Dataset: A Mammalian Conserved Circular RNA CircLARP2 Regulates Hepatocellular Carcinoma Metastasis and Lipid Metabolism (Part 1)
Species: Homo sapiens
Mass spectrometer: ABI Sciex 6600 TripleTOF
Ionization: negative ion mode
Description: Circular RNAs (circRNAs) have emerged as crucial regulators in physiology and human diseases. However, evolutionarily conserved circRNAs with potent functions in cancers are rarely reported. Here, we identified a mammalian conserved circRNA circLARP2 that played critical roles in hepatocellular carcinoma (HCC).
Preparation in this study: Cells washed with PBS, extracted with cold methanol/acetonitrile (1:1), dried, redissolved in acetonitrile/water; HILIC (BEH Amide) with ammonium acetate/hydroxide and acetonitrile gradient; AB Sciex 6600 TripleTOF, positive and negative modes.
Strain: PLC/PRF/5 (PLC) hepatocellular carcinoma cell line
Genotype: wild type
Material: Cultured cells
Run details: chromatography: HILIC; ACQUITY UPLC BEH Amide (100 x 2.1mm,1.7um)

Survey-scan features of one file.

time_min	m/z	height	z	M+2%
15.15	1418.927	1.3e5	-	-
15.15	536.887	9.2e4	-	-
15.16	1334.248	1.1e6	1	72
15.16	776.546	9.8e5	-	-
15.16	304.915	6.3e5	-	-
15.16	203.060	5.5e5	-	-
15.16	861.545	1.7e5	1	-
15.16	716.527	9.5e4	-	-
15.18	378.920	9.7e5	1	-
15.18	1014.794	4.5e5	1	29
15.18	900.711	2.3e5	1	-
15.18	488.897	2.3e5	-	-
15.18	288.938	2.1e5	-	-
15.18	752.598	1.5e5	-	-
15.18	783.526	1.5e5	1	-
15.18	764.602	1.4e5	-	-
15.18	889.741	1.2e5	-	-
15.18	482.879	1.2e5	-	-
15.18	259.935	1.1e5	-	-
15.20	384.937	7.8e5	-	-
15.20	988.778	4.8e5	1	-
15.20	817.653	3.9e5	1	-
15.20	520.912	3.2e5	-	-
15.20	420.909	2.3e5	-	-
15.20	582.883	2.2e5	-	-
15.20	588.900	1.8e5	-	-
15.20	508.878	1.6e5	-	-
15.20	468.899	1.6e5	-	-
15.20	556.884	1.4e5	-	-
15.20	1040.812	1.2e5	1	-
15.20	1417.920	1.2e5	-	-
15.20	885.643	1.1e5	-	-
15.20	576.866	1.0e5	-	-
15.20	1082.780	1.0e5	-	-
15.20	265.952	9.6e4	-	-
15.20	376.905	9.6e4	-	-
15.20	624.871	9.5e4	-	-
15.22	306.920	4.2e5	-	-
15.22	238.932	2.9e5	-	-
15.22	682.638	1.6e5	1	-
15.22	400.911	1.3e5	-	-
15.22	278.916	1.3e5	-	-
15.22	240.929	1.1e5	-	-
15.22	284.933	1.0e5	-	-
15.24	333.940	1.5e5	-	-
15.24	436.879	1.4e5	-	-
15.24	401.927	1.0e5	-	-
15.24	650.871	1.0e5	-	-
15.25	938.763	4.7e5	1	18
15.25	710.627	3.6e5	-	-
15.25	442.896	1.7e5	-	-
15.25	930.722	1.6e5	1	23
15.25	737.646	1.3e5	-	-
15.25	1444.945	1.1e5	-	-
15.25	802.564	1.0e5	1	-
15.25	1006.749	9.7e4	1	-
15.27	288.954	1.2e5	-	-
15.29	964.779	3.9e5	1	20
15.29	997.801	1.2e5	1	-
15.31	300.903	2.5e5	-	-
15.31	374.908	2.3e5	-	-
15.31	510.884	1.3e5	-	-
15.31	308.917	1.2e5	-	-
15.31	439.890	1.1e5	-	-
15.36	898.740	1.1e5	-	-
15.38	1317.894	2.9e5	1	37
15.38	504.867	1.1e5	-	-
15.38	1339.876	9.5e4	1	47
15.38	723.674	9.5e4	-	-
15.40	726.648	2.9e5	1	-
15.40	1394.924	2.4e5	-	-
15.40	876.711	2.1e5	1	24
15.40	790.562	2.1e5	1	-
15.40	232.915	1.7e5	-	-
15.42	662.649	5.9e5	1	11
15.42	776.642	3.1e5	1	-
15.42	902.726	2.0e5	1	19
15.42	822.633	1.6e5	1	-
15.42	886.740	1.5e5	1	-
15.43	1365.890	7.0e5	1	40
15.43	1433.877	2.5e5	1	35
15.43	1501.867	1.4e5	1	-
15.43	872.568	1.0e5	-	-
15.45	650.649	5.5e5	1	11
15.45	713.645	5.3e5	1	12
15.45	764.642	3.2e5	1	13
15.45	778.562	1.8e5	1	-
15.45	810.632	1.6e5	1	-
15.47	666.644	3.5e5	1	11
15.47	812.659	1.2e5	1	-
15.49	1420.942	4.0e5	-	-
15.49	1441.922	1.7e5	1	-
15.49	740.681	1.3e5	1	-
15.51	1391.906	1.0e6	1	49
15.51	1459.893	3.3e5	1	42
15.51	664.628	1.9e5	1	-
15.51	1449.864	1.2e5	1	68
15.53	1527.882	1.5e5	1	-
15.54	982.789	1.6e5	1	23
15.54	692.660	1.2e5	1	-
15.54	1453.876	9.4e4	1	-
15.56	725.645	6.1e5	1	-
15.56	662.649	5.6e5	1	-
15.56	970.755	1.7e5	1	31
15.56	823.635	9.2e4	-	-
15.58	776.642	3.2e5	1	14
15.58	1008.805	1.1e5	1	-
15.58	738.666	1.0e5	1	-
15.60	371.903	1.2e5	-	-
15.62	1417.921	8.2e5	1	62
15.62	918.721	2.7e5	1	17
15.62	1485.909	2.6e5	1	38
15.63	696.654	8.0e5	-	-
15.63	686.627	2.9e5	-	-
15.63	1053.788	2.2e5	1	27
15.63	1553.898	1.4e5	1	47
15.63	650.648	1.4e5	1	-
15.63	698.661	1.1e5	-	-
15.63	1121.775	1.1e5	1	-
15.65	985.800	9.2e5	1	23
15.65	1040.804	1.1e5	1	-
15.67	944.737	1.1e6	1	19
15.67	1012.728	2.6e5	1	22
15.67	1331.907	1.7e5	1	38
15.67	1080.712	1.2e5	1	-
15.69	1079.803	3.7e5	1	27
15.69	1147.791	1.9e5	1	-
15.69	749.633	1.2e5	1	-
15.69	739.605	9.8e4	1	49
15.72	1357.924	8.1e5	1	43
15.72	1443.938	4.2e5	1	-
15.72	1379.905	3.0e5	1	35
15.72	1511.927	1.4e5	1	-
15.74	1445.953	6.2e5	1	-
15.74	1467.939	1.7e5	1	-
15.76	1039.796	1.6e5	-	-
15.76	1037.832	1.1e5	-	-
15.80	1383.940	1.1e6	1	39
15.80	1405.922	3.5e5	1	44
15.80	706.675	1.5e5	1	-
15.81	1493.956	1.5e5	1	-
15.83	1471.969	5.0e5	1	-
15.85	863.696	6.9e5	1	20
15.85	909.702	2.2e5	1	27
15.85	1016.810	1.9e5	1	30
15.85	710.670	1.6e5	1	-
15.85	931.684	1.4e5	1	-
15.85	899.673	1.4e5	1	53
15.85	1042.825	1.0e5	1	-
15.87	670.631	5.4e5	1	34
15.87	856.684	2.8e5	-	-
15.87	697.650	2.3e5	1	-
15.87	912.755	1.0e5	1	-
15.89	1409.959	7.1e5	1	40
15.89	1431.938	2.2e5	1	-
15.89	830.595	1.3e5	-	-
15.90	1319.907	3.4e5	1	31
15.90	1435.890	1.7e5	-	-
15.92	1367.905	6.5e5	1	-
15.92	966.793	3.3e5	1	23
15.92	1497.984	1.9e5	1	-
15.92	790.657	1.7e5	1	-
15.92	836.647	1.2e5	-	-
15.94	739.660	6.7e5	1	13
15.94	676.664	4.6e5	1	10
15.94	1529.896	3.4e5	1	51
15.94	992.810	1.7e5	1	-
15.94	1597.886	1.4e5	1	43
15.94	1519.864	1.1e5	1	61
15.94	837.650	1.0e5	-	-
15.94	685.466	9.5e4	2	-
15.96	1461.906	9.9e5	1	42
15.96	1451.878	2.6e5	1	58
15.96	1523.876	2.2e5	1	39
15.96	1591.865	1.2e5	1	44
15.98	1455.892	3.0e5	1	52
15.98	999.814	2.5e5	1	27
15.98	1436.984	2.0e5	1	-
15.98	1025.830	1.6e5	1	-
15.98	311.021	1.1e5	-	-
15.99	1459.976	1.3e5	1	-
15.99	928.741	1.1e5	1	-
16.01	1469.953	3.3e5	1	-
16.01	1549.892	2.3e5	1	38
16.01	1617.880	9.5e4	1	-
16.03	1555.911	3.4e5	1	44
16.03	1481.904	3.4e5	1	56
16.03	265.149	3.0e5	-	-
16.03	1477.891	2.6e5	1	89
16.03	1436.892	1.7e5	1	18
16.03	1623.899	1.2e5	1	-
16.05	1487.922	1.0e6	1	44
16.05	1480.899	9.9e4	-	-
16.07	401.079	1.7e5	-	-
16.07	694.675	1.1e5	-	-
16.08	847.663	1.2e5	1	-
16.10	1503.903	2.1e5	1	91
16.10	1575.910	1.6e5	1	44
16.10	1571.892	9.7e4	1	83
16.12	1513.940	7.5e5	1	41
